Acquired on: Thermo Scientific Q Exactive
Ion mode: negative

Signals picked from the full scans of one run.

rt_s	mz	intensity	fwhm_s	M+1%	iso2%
135	315.073	3.3e5	18	-	-
135	449.364	2.4e5	4	-	-
135	425.255	2.3e5	4	-	-
135	399.166	2.2e5	5	-	-
135	289.093	1.9e5	2	-	-
135	395.353	1.2e6	5	-	-
135	335.296	1.2e6	5	-	-
135	359.296	1.1e6	5	-	-
135	382.332	9.5e5	3	-	-
135	364.330	9.3e5	5	-	-
135	423.348	9.3e5	5	-	-
135	351.327	9.1e5	5	-	-
135	453.359	6.0e5	8	-	-
135	657.487	5.8e5	4	-	-
135	481.426	3.8e5	5	-	-
135	635.504	3.6e5	2	-	-
135	373.223	3.4e5	5	-	-
135	371.135	3.4e5	6	-	-
135	421.333	3.3e5	3	-	-
135	262.522	3.0e5	4	-	-
135	354.301	2.9e5	2	-	-
135	495.369	2.8e5	6	-	-
135	425.364	2.8e5	4	-	-
135	225.077	2.8e5	3	-	-
135	427.161	2.8e5	3	-	-
135	523.437	2.6e5	4	-	-
135	415.271	2.5e5	7	-	-
135	507.405	2.5e5	3	-	-
135	509.349	2.2e5	5	-	-
135	445.208	2.2e5	3	-	-
135	507.369	2.1e5	5	-	-
136	437.364	1.2e6	4	29	-
136	413.291	8.5e5	5	-	-
136	223.098	8.3e5	4	-	-
136	772.519	8.0e5	5	36	-
136	243.197	7.3e5	4	-	-
136	342.247	5.6e5	3	-	-
136	358.284	5.5e5	4	-	-
136	299.151	5.0e5	4	-	-
136	397.151	3.4e5	4	-	-
136	201.113	3.4e5	3	-	-
136	411.203	3.2e5	4	-	-
136	469.318	3.0e5	5	-	-
136	553.447	2.2e5	4	-	-
136	745.502	6.9e5	6	-	-
136	325.217	5.1e5	5	-	-
136	385.236	4.5e5	4	-	-
136	263.130	4.4e5	1	-	-
136	459.345	4.0e5	4	-	-
136	353.233	3.7e5	3	-	-
136	525.416	3.4e5	5	-	-
136	479.374	3.3e5	5	-	-
136	649.614	3.3e5	2	-	-
136	343.175	2.9e5	2	-	-
136	511.365	2.6e5	2	-	-
136	284.116	1.3e6	1	-	-
136	626.271	1.2e6	11	32	-
136	303.434	1.1e6	3	-	-
136	633.489	9.9e5	3	41	-
136	654.302	9.5e5	10	34	-
136	509.421	9.2e5	5	30	-
136	169.087	8.6e5	5	-	-
136	493.390	5.7e5	5	-	-
136	259.234	5.4e5	2	-	-
136	357.192	5.3e5	2	-	-
136	511.400	4.8e5	5	-	-
136	315.145	4.5e5	3	-	-
136	341.297	4.4e5	2	-	-
136	539.396	4.4e5	6	-	-
136	187.061	4.2e5	2	-	-
136	785.497	3.8e5	4	-	-
136	495.406	3.8e5	5	-	-
136	268.998	3.6e5	16	-	-
136	336.300	3.5e5	4	-	-
136	523.364	3.5e5	4	-	-
136	467.302	3.1e5	4	-	-
136	455.265	3.1e5	4	-	-
136	397.224	2.9e5	6	-	-
136	229.181	1.4e6	7	-	-
136	609.489	1.1e6	3	-	-
136	367.322	7.3e5	5	-	-
136	304.407	7.2e5	3	-	-
136	455.375	6.5e5	6	-	-
136	481.390	6.1e5	7	-	-
136	615.536	5.1e5	2	-	-
136	439.270	3.6e5	4	-	-
136	401.291	3.5e5	3	-	-
136	483.405	3.2e5	4	-	-
137	288.114	1.6e6	5	-	-
137	613.520	1.0e6	3	52	-
137	295.192	4.8e5	3	-	-
137	73.250	4.4e5	3	-	-
137	241.145	4.0e5	5	-	-
137	135.971	3.5e5	3	-	-
137	152.986	2.3e5	2	-	-
137	86.000	2.1e5	2	-	-
137	345.282	1.1e6	6	-	-
137	469.389	6.3e5	4	-	-
137	593.551	5.8e5	3	-	-
137	344.244	4.4e5	5	-	-
137	303.029	1.1e6	3	-	-
137	383.135	6.0e5	3	-	-
137	315.233	5.3e5	4	-	-
137	299.223	5.1e5	5	-	-
137	203.002	4.4e5	2	-	-
137	276.073	4.1e5	2	-	-
137	124.991	2.2e5	2	-	-
137	103.040	1.9e5	3	-	-
138	467.374	1.6e6	6	-	-
138	156.996	1.2e6	4	-	-
138	319.241	1.1e6	5	-	-
138	246.008	9.7e5	8	-	-
138	399.221	9.6e5	4	-	-
138	468.377	8.5e5	3	-	-
138	126.905	8.0e5	5	-	-
138	446.328	7.7e5	2	-	-
138	591.535	6.9e5	3	-	-
138	225.113	6.1e5	9	-	-
138	279.057	5.9e5	2	-	-
138	282.100	5.3e5	3	-	-
138	295.119	4.7e5	3	-	-
138	801.492	4.4e5	2	-	-
138	583.473	1.6e6	4	-	-
138	451.343	8.9e5	9	-	-
138	480.279	6.5e5	2	-	-
138	194.906	5.6e5	1	-	-
138	96.960	4.9e5	2	-	-
138	411.202	2.9e5	2	-	-
138	561.489	1.7e6	4	54	-
138	403.197	1.4e6	6	-	-
138	286.604	1.3e6	6	-	-
138	82.954	7.8e5	5	-	-
138	209.118	6.1e5	2	-	-
138	98.025	2.3e5	2	-	-
139	393.241	2.4e5	2	-	-
139	553.520	7.2e5	4	-	-
139	273.062	7.0e5	7	-	-
139	437.291	6.8e5	2	-	-
139	293.248	6.7e5	4	-	-
139	112.972	4.8e5	3	-	-
139	255.632	4.6e5	3	-	-
139	327.109	1.6e6	6	-	-
139	536.476	1.5e6	4	-	-
139	309.170	1.4e6	7	-	-
139	254.623	1.2e6	4	-	-
139	377.237	9.5e5	4	-	-
139	423.311	9.5e5	7	-	-
139	388.156	9.3e5	9	-	-
139	187.098	7.8e5	5	-	-
139	584.476	7.4e5	2	-	-
139	337.275	7.3e5	3	-	-
139	379.286	6.6e5	4	-	-
139	439.379	6.6e5	8	-	-
139	397.151	5.5e5	7	-	-
139	509.385	5.5e5	5	-	-
139	358.233	5.4e5	4	-	-
139	134.895	5.2e5	7	-	-
139	249.185	4.5e5	3	-	-
139	365.268	1.7e6	7	-	-
139	413.327	1.4e6	5	-	-
139	253.108	1.2e6	5	-	-
139	439.343	1.1e6	6	-	-
139	301.239	9.7e5	4	-	-
139	481.353	8.0e5	5	-	-
139	375.221	7.8e5	4	-	-
139	283.631	7.8e5	5	-	-
139	348.203	6.7e5	3	-	-
139	309.133	4.6e5	2	-	-
139	225.077	2.3e5	2	-	-
140	919.562	7.8e5	5	-	-
140	314.242	5.7e5	9	-	-
140	384.312	5.7e5	2	-	-
140	199.025	5.6e5	6	-	-
140	151.040	5.4e5	10	-	-
140	525.379	5.1e5	12	-	-
140	256.079	4.9e5	3	-	-
140	334.188	4.9e5	2	-	-
140	342.272	1.2e6	5	-	-
140	331.103	1.1e6	3	-	-
140	231.051	9.6e5	6	-	-
140	201.150	9.5e5	5	-	-
140	258.242	8.5e5	5	-	-
140	453.395	8.1e5	5	-	-
140	299.222	6.9e5	5	-	-
140	303.406	6.8e5	2	-	-
140	355.322	6.7e5	5	-	-
140	525.488	5.3e5	3	-	-
140	525.416	5.1e5	5	-	-
140	300.190	5.0e5	11	-	-
140	465.322	4.9e5	5	-	-
140	437.327	4.7e5	4	-	-
140	121.031	4.3e5	10	-	-
140	291.210	3.9e5	2	-	-
141	163.040	1.2e6	5	-	-
141	281.403	9.6e5	2	-	-
141	277.182	8.6e5	5	-	-
141	368.288	8.2e5	5	-	-
141	275.045	7.3e5	5	-	-
141	339.109	5.5e5	9	-	-
141	279.415	5.1e5	2	-	-
141	116.072	4.5e5	9	-	-
141	409.296	1.7e6	5	33	-
141	279.386	1.1e6	3	-	-
141	411.312	1.1e6	5	-	-
141	427.343	1.1e6	6	-	-
141	426.331	1.0e6	5	-	-
141	317.250	8.0e5	5	-	-
141	341.170	6.2e5	5	-	-
141	249.150	5.7e5	4	-	-
141	275.201	4.2e5	4	-	-
141	441.249	3.4e5	3	-	-
141	381.265	1.3e6	8	-	-
141	467.338	1.1e6	5	-	-
141	891.530	1.0e6	3	-	-
141	166.051	8.6e5	5	-	-
141	483.369	8.3e5	7	-	-
141	211.098	6.6e5	8	-	-
141	183.066	6.2e5	11	-	-
141	201.040	5.4e5	4	-	-
141	157.087	4.4e5	2	-	-
141	915.599	3.8e5	3	-	-
141	295.154	3.7e5	2	-	-
142	337.238	1.5e6	5	31	-
142	293.139	7.3e5	6	-	-
142	273.207	4.8e5	5	-	-
142	429.177	3.7e5	5	-	-
142	145.051	3.5e5	4	-	-
142	122.033	3.2e5	3	-	-
142	395.244	1.2e6	16	-	-
142	303.145	4.1e5	7	-	-
142	187.061	3.3e5	2	-	-
142	323.223	1.7e6	6	-	-
142	287.222	9.1e5	4	-	-
142	341.306	8.8e5	5	-	-
142	245.140	8.1e5	7	-	-
142	223.171	7.9e5	5	-	-
142	441.358	7.6e5	5	-	-
142	258.153	6.3e5	4	-	-
142	453.322	6.0e5	8	-	-
142	317.212	5.3e5	7	-	-
142	369.119	5.2e5	19	-	-
142	441.213	4.7e5	2	-	-
142	446.276	4.5e5	2	-	-
142	314.206	4.3e5	5	-	-
142	239.201	4.2e5	5	-	-
142	425.182	4.1e5	4	-	-
142	499.328	4.1e5	2	-	-
142	302.169	3.1e5	4	-	-
142	295.228	1.6e6	8	19	-
142	439.307	1.1e6	11	-	-
142	423.276	5.9e5	8	-	-
142	495.333	5.3e5	6	-	-
142	365.234	5.0e5	7	-	-
142	265.108	4.0e5	2	-	-
143	369.265	1.5e6	11	-	-
143	425.291	1.1e6	12	-	-
143	179.012	7.4e5	8	-	-
143	328.163	6.2e5	8	-	-
143	425.364	6.0e5	6	-	-
143	307.119	6.0e5	7	-	-
143	155.035	5.9e5	6	-	-
143	253.123	5.9e5	4	-	-
143	368.253	5.4e5	6	-	-
143	327.291	4.6e5	2	-	-
143	409.260	4.5e5	8	-	-
143	329.170	4.4e5	3	-	-
143	144.045	4.1e5	5	-	-
143	259.155	7.2e5	6	-	-
143	395.280	6.7e5	9	-	-
143	214.189	6.4e5	5	-	-
143	224.028	4.9e5	6	-	-
143	328.222	4.3e5	7	-	-
143	121.031	3.1e5	2	-	-
144	255.107	1.4e6	2	-	-
144	313.275	1.0e6	5	-	-
144	221.082	1.0e6	5	-	-
144	242.122	8.3e5	5	-	-
144	284.231	7.6e5	4	-	-
144	239.129	7.4e5	10	-	-
144	309.207	6.1e5	6	-	-
144	327.155	5.0e5	3	-	-
144	293.212	4.3e5	3	-	-
144	417.214	3.7e5	5	-	-
144	188.952	3.5e5	2	-	-
145	244.101	8.6e5	4	-	-
145	461.364	6.6e5	6	-	-
145	521.385	6.0e5	6	-	-
145	279.088	3.8e5	3	-	-
145	255.160	3.5e5	1	-	-
145	411.348	1.4e6	7	27	-
145	319.228	9.2e5	8	-	-
145	166.044	4.8e5	5	-	-
145	499.364	3.6e5	2	-	-
145	233.155	1.4e6	7	-	-
145	149.010	1.2e6	7	-	-
145	295.192	1.2e6	9	-	-
145	497.385	7.7e5	8	-	-
145	225.062	7.5e5	9	-	-
145	167.038	7.3e5	8	-	-
145	197.155	5.0e5	6	-	-
145	225.113	3.5e5	4	-	-
145	313.181	3.3e5	2	-	-
145	539.431	3.1e5	3	-	-
146	462.255	6.9e5	5	-	-
146	283.109	5.0e5	4	-	-
146	151.076	4.2e5	4	-	-
146	281.213	3.3e5	3	-	-
146	166.040	1.2e6	7	-	-
146	153.092	6.2e5	6	-	-
146	267.197	6.2e5	5	-	-
146	352.125	4.4e5	3	-	-
146	303.182	4.1e5	5	-	-
146	511.400	3.9e5	2	-	-
146	157.051	5.0e5	7	-	-
146	127.077	4.0e5	5	-	-
146	189.077	3.9e5	4	-	-
147	923.505	8.2e5	7	52	-
147	265.181	6.2e5	5	-	-
147	300.154	4.5e5	4	-	-
147	223.098	4.4e5	6	-	-
147	387.098	4.1e5	6	-	-
147	245.176	3.9e5	2	-	-
147	177.040	3.6e5	2	-	-
147	288.117	3.6e5	2	-	-
147	122.033	3.4e5	2	-	-
147	453.214	3.2e5	3	-	-
147	399.311	1.3e6	7	26	-
147	279.124	4.3e5	4	-	-
147	137.024	3.4e5	2	-	-
147	157.087	3.2e5	4	-	-
147	330.237	5.2e5	3	-	-
147	316.185	4.9e5	5	-	-
147	384.248	3.7e5	3	-	-
148	91.022	1.1e6	5	-	-
148	411.203	5.2e5	8	-	-
148	215.129	5.1e5	10	-	-
148	335.152	4.0e5	5	-	-
148	138.020	1.7e6	4	-	-
148	231.124	1.5e6	5	-	-
148	208.062	5.5e5	4	-	-
148	213.113	5.2e5	7	-	-
148	242.177	3.9e5	2	-	-
148	253.181	1.7e6	7	-	-
148	613.506	1.5e6	3	55	-
148	315.075	1.2e6	6	-	-
148	441.323	1.2e6	15	-	-
148	221.155	8.6e5	4	-	-
148	298.211	8.1e5	6	-	-
148	297.047	7.9e5	9	-	-
148	203.056	7.5e5	5	-	-
148	85.029	4.8e5	7	-	-
148	169.123	3.9e5	3	-	-
149	455.338	1.7e6	6	39	-
149	339.218	1.7e6	11	-	-
149	641.573	1.6e6	7	-	-
149	383.317	1.5e6	6	-	-
149	133.992	1.5e6	10	-	-
149	353.233	1.1e6	9	-	-
149	457.317	1.0e6	8	-	-
149	529.447	8.1e5	2	-	-
149	539.395	7.5e5	5	-	-
149	326.205	7.3e5	5	-	-
149	285.244	7.1e5	5	-	-
149	191.071	5.3e5	5	-	-
149	541.374	4.7e5	4	-	-
149	373.046	4.6e5	3	-	-
149	539.359	3.9e5	2	-	-
149	479.374	1.5e6	5	-	-
149	453.286	7.2e5	13	-	-
149	417.583	6.8e5	1	-	-
149	315.218	5.4e5	2	-	-
149	397.259	1.6e6	14	-	-
149	414.295	1.2e6	8	-	-
149	525.343	7.1e5	3	-	-
149	457.227	6.0e5	2	-	-
149	185.118	4.9e5	9	-	-
149	201.113	4.9e5	11	-	-
150	209.155	1.6e6	5	-	-
150	446.356	1.4e6	8	-	-
150	417.644	1.2e6	3	-	-
150	585.474	9.7e5	5	-	-
150	179.038	8.1e5	11	-	-
150	501.417	5.9e5	2	-	-
150	499.364	5.3e5	2	-	-
150	225.150	6.0e5	3	-	-
150	583.422	5.0e5	2	-	-
150	389.580	1.5e6	3	-	-
150	411.240	1.2e6	17	-	-
150	372.248	1.1e6	8	-	-
150	535.276	7.2e5	3	-	-
150	254.148	9.6e5	5	-	-
151	427.271	1.6e6	8	-	-
151	471.297	1.2e6	10	-	-
151	357.119	1.2e6	12	-	-
151	213.041	9.2e5	7	-	-
151	511.254	8.5e5	8	-	-
151	171.030	6.9e5	5	-	-
151	243.051	6.7e5	5	-	-
151	383.208	1.7e6	12	-	-
151	413.254	1.7e6	12	-	-
